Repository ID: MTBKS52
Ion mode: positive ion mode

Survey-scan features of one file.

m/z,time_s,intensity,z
615.530,1052,4.9e1,-
714.647,1052,3.8e1,-
546.482,1052,3.6e1,-
719.508,1052,2.1e1,-
566.549,1053,8.5e1,-
660.621,1053,8.1e1,-
664.659,1053,7.2e1,-
672.619,1053,6.5e1,-
702.651,1053,5.8e1,-
560.494,1053,3.9e1,-
547.477,1053,3.4e1,-
523.491,1053,3.0e1,-
413.266,1053,2.5e1,-
545.470,1053,2.4e1,-
480.442,1053,2.0e1,-
607.578,1053,7.7e1,-
678.656,1053,7.0e1,-
595.580,1053,5.9e1,-
630.590,1053,5.7e1,-
565.535,1053,5.2e1,-
597.599,1053,5.0e1,-
711.644,1053,3.9e1,-
556.445,1053,2.2e1,-
578.559,1054,7.5e1,-
690.666,1054,7.5e1,-
658.614,1054,6.1e1,-
673.625,1054,5.2e1,-
540.535,1054,4.4e1,-
508.481,1054,3.7e1,-
556.573,1054,2.7e1,-
529.436,1054,2.3e1,-
749.718,1054,1.9e1,-
552.534,1054,7.4e1,-
689.649,1054,4.8e1,-
681.590,1054,3.7e1,-
561.502,1054,3.6e1,-
526.527,1054,3.5e1,-
385.290,1054,3.2e1,-
112.089,1054,3.0e1,-
745.613,1054,2.6e1,-
542.555,1054,2.3e1,-
566.556,1055,7.2e1,-
550.516,1055,6.8e1,-
445.313,1055,3.6e1,-
771.712,1055,2.0e1,-
491.423,1055,1.6e1,-
582.582,1055,6.4e1,-
128.143,1055,5.0e1,-
712.645,1055,3.9e1,-
357.262,1055,3.7e1,-
313.233,1055,2.9e1,-
399.308,1055,2.6e1,-
102.127,1056,5.4e1,-
145.985,1056,4.9e1,-
717.682,1056,3.0e1,-
764.717,1056,2.6e1,-
143.155,1056,2.5e1,-
518.464,1056,2.9e1,-
571.476,1056,2.8e1,-
512.514,1056,2.4e1,-
662.629,1057,8.4e1,-
720.689,1057,4.7e1,-
141.140,1057,4.6e1,-
611.607,1057,3.7e1,-
362.923,1057,2.1e1,-
736.498,1057,1.8e1,-
226.952,1057,8.6e1,-
618.582,1057,8.5e1,-
619.565,1057,5.8e1,-
704.668,1057,5.6e1,-
265.962,1057,4.8e1,-
129.987,1057,3.0e1,-
473.337,1057,2.4e1,-
406.325,1057,2.1e1,-
664.639,1058,8.3e1,-
677.633,1058,5.3e1,-
683.616,1058,4.3e1,-
430.908,1058,2.9e1,-
313.229,1058,2.8e1,-
523.482,1058,2.6e1,-
506.452,1058,2.6e1,-
692.516,1058,2.3e1,-
630.574,1058,6.6e1,-
645.595,1058,5.7e1,-
158.965,1058,4.8e1,-
736.709,1058,3.7e1,-
508.465,1058,2.8e1,-
602.548,1059,6.2e1,-
792.233,1059,5.0e1,-
685.437,1059,4.5e1,-
655.570,1059,4.3e1,-
763.530,1059,3.0e1,-
521.481,1059,2.8e1,-
790.240,1059,7.8e1,-
624.633,1059,6.8e1,-
550.527,1059,6.2e1,-
799.154,1059,6.2e1,-
688.629,1059,5.3e1,-
597.509,1059,3.0e1,-
711.659,1059,2.7e1,-
625.530,1059,2.7e1,-
604.570,1060,8.7e1,-
678.660,1060,7.0e1,-
616.569,1060,6.3e1,-
645.577,1060,5.8e1,-
538.526,1060,5.6e1,-
642.572,1060,5.3e1,-
791.225,1060,4.0e1,-
776.227,1060,3.7e1,-
558.493,1060,3.0e1,-
366.317,1060,2.7e1,-
648.615,1060,8.5e1,-
627.541,1060,4.3e1,-
731.655,1060,3.0e1,-
541.536,1060,2.3e1,-
592.571,1061,8.3e1,-
637.622,1061,5.8e1,-
751.506,1061,4.9e1,-
549.498,1061,4.5e1,-
748.694,1061,4.2e1,-
525.505,1061,4.1e1,-
530.448,1061,2.5e1,-
366.326,1061,1.8e1,-
609.595,1061,7.6e1,-
595.591,1061,6.5e1,-
688.645,1061,6.1e1,-
615.553,1061,5.7e1,-
551.519,1061,5.5e1,-
534.480,1061,3.9e1,-
798.720,1061,2.0e1,-
651.631,1062,7.6e1,-
644.584,1062,6.6e1,-
643.575,1062,6.5e1,-
554.550,1062,6.3e1,-
577.522,1062,5.9e1,-
589.527,1062,5.8e1,-
670.607,1062,5.5e1,-
584.592,1062,4.6e1,-
493.431,1062,2.3e1,-
647.606,1062,8.6e1,-
618.588,1062,7.8e1,-
676.657,1062,7.1e1,-
603.548,1062,6.4e1,-
661.628,1062,6.3e1,-
628.567,1062,5.7e1,-
561.503,1062,5.4e1,-
663.453,1062,4.2e1,-
526.520,1062,4.1e1,-
683.598,1062,4.1e1,-
724.677,1062,4.1e1,-
726.660,1062,3.3e1,-
445.320,1062,2.9e1,-
540.534,1063,7.3e1,-
576.533,1063,7.2e1,-
579.553,1063,6.5e1,-
657.584,1063,5.6e1,-
700.651,1063,5.2e1,-
557.468,1063,4.4e1,-
570.587,1063,3.6e1,-
770.703,1063,2.7e1,-
529.429,1063,2.4e1,-
569.470,1063,2.4e1,-
716.572,1063,2.2e1,-
690.670,1063,7.3e1,-
677.647,1063,6.0e1,-
548.499,1063,5.4e1,-
708.689,1063,5.0e1,-
679.657,1063,5.0e1,-
657.602,1063,5.0e1,-
716.674,1063,4.3e1,-
511.487,1063,3.5e1,-
740.688,1063,3.5e1,-
521.464,1063,3.3e1,-
732.718,1063,3.3e1,-
514.531,1063,2.5e1,-
745.711,1063,2.1e1,-
596.582,1064,7.7e1,-
686.625,1064,6.4e1,-
562.513,1064,6.3e1,-
689.650,1064,5.2e1,-
720.717,1064,4.9e1,-
539.518,1064,4.5e1,-
613.527,1064,4.1e1,-
635.614,1064,8.7e1,-
676.650,1064,7.6e1,-
590.548,1064,7.6e1,-
605.560,1064,7.1e1,-
577.534,1064,6.4e1,-
617.556,1064,6.0e1,-
673.618,1064,5.7e1,-
558.489,1064,3.7e1,-
618.578,1065,8.5e1,-
646.609,1065,8.1e1,-
619.577,1065,8.1e1,-
678.656,1065,7.2e1,-
661.620,1065,6.3e1,-
567.553,1065,6.3e1,-
616.566,1065,6.2e1,-
698.626,1065,5.1e1,-
546.489,1065,4.3e1,-
